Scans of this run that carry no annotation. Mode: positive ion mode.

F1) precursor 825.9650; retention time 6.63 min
140.9586/11
263.9012/9
272.9379/7
315.9440/8
411.9528/9
456.9452/7
469.9041/7
563.9536/8
580.9545/8
693.9146/15
770.7430/10
789.9886/7
790.0349/7
825.9701/100

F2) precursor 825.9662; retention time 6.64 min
155.0001/18
254.9235/11
263.8934/14
275.8988/13
282.9704/16
299.0128/12
301.2103/11
314.2051/17
335.8981/11
337.8902/11
581.9243/21
721.9598/11
758.0641/13
825.9682/100

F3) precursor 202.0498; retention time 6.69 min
174.0533/3
177.9915/11
185.1544/14
202.0474/100

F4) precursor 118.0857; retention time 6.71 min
98.0639/20
118.0887/100

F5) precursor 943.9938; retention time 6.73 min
285.0485/10
336.9517/11
357.8795/10
429.2457/7
437.1879/5
487.0204/7
593.0651/7
685.0675/4
786.9077/7
799.8179/9
808.0184/7
876.7294/6
943.9946/100

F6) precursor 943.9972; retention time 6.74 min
483.0500/9
530.7816/6
551.1259/15
560.0928/8
646.7728/5
690.6632/3
940.5142/8
943.9876/100

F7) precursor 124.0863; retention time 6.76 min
123.0424/10
124.0349/16
124.0853/100
124.2757/8

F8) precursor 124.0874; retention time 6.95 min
118.9849/3
124.0858/100

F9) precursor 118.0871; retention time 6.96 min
88.9306/10
118.0878/100

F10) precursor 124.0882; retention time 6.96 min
81.0744/9
124.0873/100

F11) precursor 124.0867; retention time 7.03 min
100.9580/6
124.0866/100

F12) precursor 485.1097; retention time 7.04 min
140.9608/10
154.1315/14
223.0692/15
254.1541/7
483.0175/10
485.1125/100

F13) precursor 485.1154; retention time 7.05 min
108.9724/2
221.1153/3
225.0626/2
227.0157/3
283.0526/4
297.0929/2
299.0658/4
302.0615/1
302.0886/2
373.1011/2
381.0868/1
401.0137/1
478.9074/1
485.1128/100

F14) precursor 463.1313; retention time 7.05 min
99.0776/18
223.0592/47
224.0419/15
224.0655/22
225.0415/18
226.0434/27
284.9937/19
285.0178/15
297.0823/20
298.0878/19
299.0631/100
300.0711/19
301.0585/15
371.1023/22

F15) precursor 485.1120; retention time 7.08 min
175.1365/6
200.8485/8
216.9161/7
225.0610/8
289.9215/6
293.0089/9
332.9789/6
378.0005/9
421.2039/8
485.1117/100

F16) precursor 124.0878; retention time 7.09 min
106.0019/4
124.0868/100

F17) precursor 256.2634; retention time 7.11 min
88.0732/29
145.1033/5
168.1065/24
234.1157/20
256.2658/100

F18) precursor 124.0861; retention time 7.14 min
123.0965/13
124.0864/100
124.1726/4

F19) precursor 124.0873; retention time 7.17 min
123.0915/6
124.0373/12
124.0870/100

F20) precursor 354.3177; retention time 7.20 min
226.9382/11
279.2430/24
285.2232/16
331.2965/36
332.3065/24
336.2850/8
351.0511/8
354.3133/100

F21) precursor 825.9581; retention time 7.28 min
245.9407/47
263.9051/61
264.8954/66
441.0719/51
497.2781/41
552.5070/43
564.9592/54
581.9139/60
581.9490/100
601.0397/50
694.8229/38
711.9469/40
763.8544/38
790.0024/41

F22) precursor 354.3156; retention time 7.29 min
147.0809/32
223.0499/17
284.8310/8
297.1573/9
313.2902/20
331.2949/91
332.3039/51
333.3028/26
351.2780/7
354.3156/100

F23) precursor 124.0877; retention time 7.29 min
124.0866/100

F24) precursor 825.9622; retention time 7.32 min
236.9600/88
268.8718/49
337.9033/79
357.9021/79
358.8992/51
414.9890/55
429.2986/51
463.9396/51
469.9362/99
471.9015/60
513.0100/70
567.1358/68
582.9190/55
658.9836/100

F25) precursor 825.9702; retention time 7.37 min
175.9982/14
265.8959/16
267.2698/14
274.9828/13
294.0864/11
297.9367/18
317.9517/16
319.9387/13
337.8879/17
619.0547/12
630.9892/16
785.7931/11
789.9912/12
825.9656/100

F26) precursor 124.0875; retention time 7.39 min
123.9570/6
124.0394/14
124.0885/100

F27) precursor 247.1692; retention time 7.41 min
124.0683/13
124.0867/100
148.0894/12
199.9840/12

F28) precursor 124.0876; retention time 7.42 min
107.0629/17
124.0870/100

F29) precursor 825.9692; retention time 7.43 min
175.9902/11
203.0971/12
245.8938/10
261.0851/11
270.9681/10
294.7604/12
295.9211/11
445.8708/17
469.9139/10
563.2402/11
583.9467/13
692.6634/12
695.8730/8
825.9677/100

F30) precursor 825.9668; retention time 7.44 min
215.9597/9
263.9108/11
266.8752/9
339.9255/10
346.9284/10
451.9349/17
468.9974/10
469.8657/10
485.4125/11
551.5097/13
581.9308/15
693.9504/13
760.9399/10
825.9781/100

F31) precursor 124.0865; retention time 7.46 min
123.0913/24
124.0862/100
124.1582/2

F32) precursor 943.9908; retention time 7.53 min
140.0658/15
198.9864/19
250.9107/11
263.0587/16
418.8492/29
541.9515/16
617.1228/13
738.7984/8
784.9951/14
899.7897/7
927.9713/12
943.9824/100

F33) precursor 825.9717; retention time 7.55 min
260.9983/7
271.1128/11
314.9176/8
360.8816/9
403.1020/9
409.1424/12
469.9198/11
541.8646/10
618.0599/11
654.0592/6
675.9757/8
694.9499/6
767.4709/7
825.9664/100

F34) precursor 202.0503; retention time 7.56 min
131.9623/10
138.9603/13
177.9518/9
179.9788/14
202.0464/100

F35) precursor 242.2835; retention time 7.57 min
223.0958/28
242.2863/100

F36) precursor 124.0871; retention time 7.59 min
123.9646/6
124.0176/8
124.0880/100

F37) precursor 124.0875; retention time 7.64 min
82.9375/3
124.0870/100

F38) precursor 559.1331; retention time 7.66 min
223.0592/3
225.0578/8
227.0263/3
266.9898/3
288.9977/3
292.2715/4
299.0668/3
301.2204/3
354.2761/3
373.0992/7
374.0947/4
375.1004/4
518.7598/4
559.1268/100

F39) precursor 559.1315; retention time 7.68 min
225.0597/4
283.0611/2
299.0578/3
302.0649/2
352.8904/2
357.0682/4
358.0367/2
371.1146/3
371.9404/2
372.1049/3
373.0984/5
374.0889/5
516.3298/3
559.1310/100

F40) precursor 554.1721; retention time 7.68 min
207.0319/11
223.0636/33
224.0623/14
225.0409/9
225.0597/8
266.9988/9
285.0031/27
297.0803/22
299.0594/37
355.0751/13
357.0641/15
371.1010/100
372.0998/37
373.0983/21

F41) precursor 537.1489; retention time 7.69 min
223.0653/47
224.0686/13
225.0563/15
266.0207/12
285.0077/46
297.1013/15
299.0741/11
355.0704/43
356.0654/18
371.0995/100
372.1095/24
373.1117/29
415.0487/19
503.1161/14

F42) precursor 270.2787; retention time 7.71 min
166.9839/1
270.2787/100

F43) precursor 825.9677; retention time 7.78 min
245.8952/12
248.9018/15
263.8583/10
302.9018/14
315.8908/14
337.9081/15
359.9088/11
553.2839/10
555.0014/9
581.8871/11
581.9191/30
587.4111/13
693.9525/19
825.9703/100

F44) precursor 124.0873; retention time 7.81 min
107.0579/17
124.0880/100

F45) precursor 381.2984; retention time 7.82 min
156.1113/14
193.0837/21
284.8922/19
343.1386/15
362.2959/6
363.0620/23
379.1941/19
381.3016/100

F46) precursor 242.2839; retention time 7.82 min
203.6103/5
242.2835/100

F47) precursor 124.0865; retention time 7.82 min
86.2669/1
124.0877/100

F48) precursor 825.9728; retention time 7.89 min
115.1079/2
117.0909/4
216.9145/3
261.9233/3
339.9617/4
467.9384/3
501.4471/3
521.1700/2
581.9390/2
673.8849/3
823.5803/3
823.9250/3
824.3742/3
825.9673/100

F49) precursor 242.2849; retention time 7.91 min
242.0331/11
242.0575/8
242.1135/9
242.1721/12
242.2859/100

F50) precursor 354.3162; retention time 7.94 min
107.0518/13
131.0899/15
155.1068/12
163.1133/16
222.0535/12
226.9589/21
313.2888/34
314.2915/23
314.9785/10
331.2693/30
331.2997/89
332.2832/16
349.3077/17
354.3213/100

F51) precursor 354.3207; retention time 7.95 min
99.0400/18
117.0755/17
163.1162/17
166.8560/22
219.1734/19
222.0553/16
226.9502/12
230.1435/31
285.1310/14
313.2859/29
331.3035/100
332.3037/34
332.9637/13
354.3234/32

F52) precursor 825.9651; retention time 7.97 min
216.0983/17
242.8412/14
245.8873/35
268.9290/19
320.9352/11
355.9167/16
358.8994/19
366.9442/9
464.9283/10
471.9098/23
532.1733/10
582.9223/13
583.0070/4
825.9761/100

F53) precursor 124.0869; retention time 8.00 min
123.0914/8
124.0414/4
124.0603/11
124.0880/100

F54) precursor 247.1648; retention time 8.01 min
118.0949/9
124.0582/16
124.0858/78
125.0943/7
148.0845/10
184.8847/7
188.0947/10
189.1175/18
247.1688/100

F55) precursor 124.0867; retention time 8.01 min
82.0285/5
124.0879/100

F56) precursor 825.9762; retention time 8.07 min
183.1810/19
226.0418/14
245.8840/15
261.9031/23
265.9090/19
297.8654/14
357.9057/16
389.0203/14
469.6713/14
471.9360/17
636.1024/18
638.4413/14
693.9422/29
825.9715/100

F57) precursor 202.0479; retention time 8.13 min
201.1093/34
202.0477/100

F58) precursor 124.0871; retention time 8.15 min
123.0909/4
123.9654/3
124.0862/100
124.1169/1

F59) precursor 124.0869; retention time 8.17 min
123.0944/5
124.0594/13
124.0871/100
124.1684/2

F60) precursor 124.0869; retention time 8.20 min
123.9677/7
124.0518/2
124.0872/100
124.4164/3

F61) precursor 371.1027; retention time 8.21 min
162.9079/16
267.0058/13
268.9887/16
285.0052/23
286.0155/35
287.0129/19
303.0155/21
312.1861/8
355.0652/100
356.0703/61
357.8451/7
358.0761/11
369.0688/13

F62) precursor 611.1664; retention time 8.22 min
167.0610/9
223.0631/30
225.0513/9
285.0113/16
287.0099/8
355.0683/44
357.0686/11
358.0701/10
359.0300/15
371.1007/100
372.0989/32
373.0946/17
374.0884/8
445.1271/15

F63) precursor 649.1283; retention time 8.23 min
107.9603/22
256.8129/11
284.8089/26
340.7907/11
346.7993/16
432.9394/11
451.0035/15
533.0444/15
564.6371/13
604.2678/10
647.2023/19
647.4492/8
647.5497/16
649.1273/100

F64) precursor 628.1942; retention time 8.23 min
223.0639/28
225.0468/13
266.9995/12
287.0119/13
297.0817/18
299.0651/28
355.0699/54
356.0682/17
359.0243/13
371.1005/100
372.1017/21
373.1008/24
429.0907/12
445.1151/21

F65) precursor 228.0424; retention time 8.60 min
90.9766/100

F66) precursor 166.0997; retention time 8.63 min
124.0888/51
148.0858/13
166.1018/100

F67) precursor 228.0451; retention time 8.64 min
111.1125/21
228.0471/100

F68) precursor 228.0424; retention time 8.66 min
217.0981/10
226.0480/10
228.0434/100

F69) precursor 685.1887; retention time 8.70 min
223.0622/72
225.0477/52
240.0926/28
297.0871/34
299.0606/44
300.0637/50
355.0652/54
359.0262/83
360.0322/33
371.1033/100
372.0869/30
429.0912/78
445.1299/44
446.1185/31

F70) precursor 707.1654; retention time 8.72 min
87.0447/13
175.1296/8
176.1340/10
225.0538/8
230.1271/8
233.1713/20
291.2157/11
299.0843/13
308.1758/8
357.0619/10
373.0966/17
379.0742/9
447.1039/15
707.1675/100

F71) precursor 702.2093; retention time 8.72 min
115.0762/35
167.0568/22
224.0646/38
225.0465/30
267.0009/32
355.0713/100
356.0701/68
359.0319/62
371.0964/77
372.1014/48
373.1013/26
429.1018/27
445.1269/26
447.1322/25

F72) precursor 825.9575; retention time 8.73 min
211.1449/40
233.1744/100
245.8678/44
263.8957/42
297.1685/76
381.1746/83
465.3318/49
612.8592/54
615.5704/76
658.0082/49
661.3681/67
694.9088/41
768.1055/45
823.5748/49

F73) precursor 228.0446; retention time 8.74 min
97.1023/19
200.9776/16
228.0459/100

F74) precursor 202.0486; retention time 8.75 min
103.0365/100

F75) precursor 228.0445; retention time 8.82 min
227.1250/14
228.0095/13
228.0434/100

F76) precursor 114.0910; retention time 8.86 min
114.0596/10
114.0904/100
114.3706/5
114.5196/4

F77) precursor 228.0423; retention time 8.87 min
228.0004/8
228.0421/100
228.1320/10

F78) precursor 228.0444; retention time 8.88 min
210.1493/17
228.0429/100

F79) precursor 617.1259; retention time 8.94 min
223.0659/23
224.0565/26
227.0420/29
284.8162/27
298.0844/24
299.0754/28
300.0671/35
302.0536/20
355.0658/33
357.0838/22
444.2830/24
598.1060/24
615.5182/22
615.5877/100

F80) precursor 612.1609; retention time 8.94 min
87.0483/21
223.0655/100
224.0642/26
225.0426/47
266.9933/20
297.0806/72
299.0643/62
300.0588/35
355.0667/49
357.1525/22
371.1012/42
372.1034/26
373.0938/31
612.1616/36

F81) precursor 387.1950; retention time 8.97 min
99.0867/72
184.8858/45
225.0104/60
255.1225/47
293.3613/17
322.3211/29
335.2333/37
339.3497/56
344.1297/57
344.4142/15
360.1823/56
369.2190/44
371.2605/56
385.1851/100

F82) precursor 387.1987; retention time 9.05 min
98.9807/17
129.9846/15
224.7705/6
339.3435/15
348.1992/14
370.1987/13
385.2346/14
385.2474/17
387.1977/100

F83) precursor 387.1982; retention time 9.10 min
149.0490/23
167.0340/22
167.0611/6
207.0277/30
223.0676/38
225.0199/24
285.0094/11
297.0844/36
299.0626/20
385.2701/27
387.1935/100

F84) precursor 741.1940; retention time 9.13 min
233.1686/21
239.0872/30
267.0014/30
268.9962/26
299.0575/100
300.0670/45
301.0418/18
344.9763/35
355.0697/54
359.0233/28
423.2581/18
503.1083/40
504.0404/28
505.1003/26

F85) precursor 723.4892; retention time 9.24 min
327.0762/15
439.1982/40
440.2018/14
440.2364/9
495.2632/56
551.3320/43
552.3402/11
607.3907/44
608.3840/15
663.4469/100
664.4557/67
665.4609/18
685.4261/57
686.4387/34

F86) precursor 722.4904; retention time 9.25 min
251.0434/15
327.0834/12
383.1391/31
438.0454/9
439.2049/44
495.2617/50
496.2654/17
551.3228/43
607.3950/40
608.3780/17
663.4496/100
664.4540/62
665.4598/33
685.4428/60

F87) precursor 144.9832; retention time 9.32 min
103.9575/27
121.9409/12
121.9665/85
122.9663/15
144.9851/100

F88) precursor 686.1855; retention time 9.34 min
223.0610/69
225.0485/29
281.0475/28
285.0075/22
297.0830/23
299.0619/100
303.0200/21
355.0668/78
359.0358/23
371.0403/19
371.1028/88
372.1044/31
375.0826/23
430.0919/20

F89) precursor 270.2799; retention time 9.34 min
270.0515/10
270.2771/100

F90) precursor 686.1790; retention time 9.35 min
223.0653/43
225.0447/35
281.0515/22
285.0174/26
297.0820/29
299.0669/48
355.0674/80
356.0636/19
357.0669/20
371.1000/100
372.1037/53
373.0923/51
374.0771/20
686.1761/42

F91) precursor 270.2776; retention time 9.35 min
158.1338/5
270.2809/100

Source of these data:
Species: Staphylococcus aureus
MS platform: maXis
Clinical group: atopic dermatitis
Material: bacterial isolate extract
Extract: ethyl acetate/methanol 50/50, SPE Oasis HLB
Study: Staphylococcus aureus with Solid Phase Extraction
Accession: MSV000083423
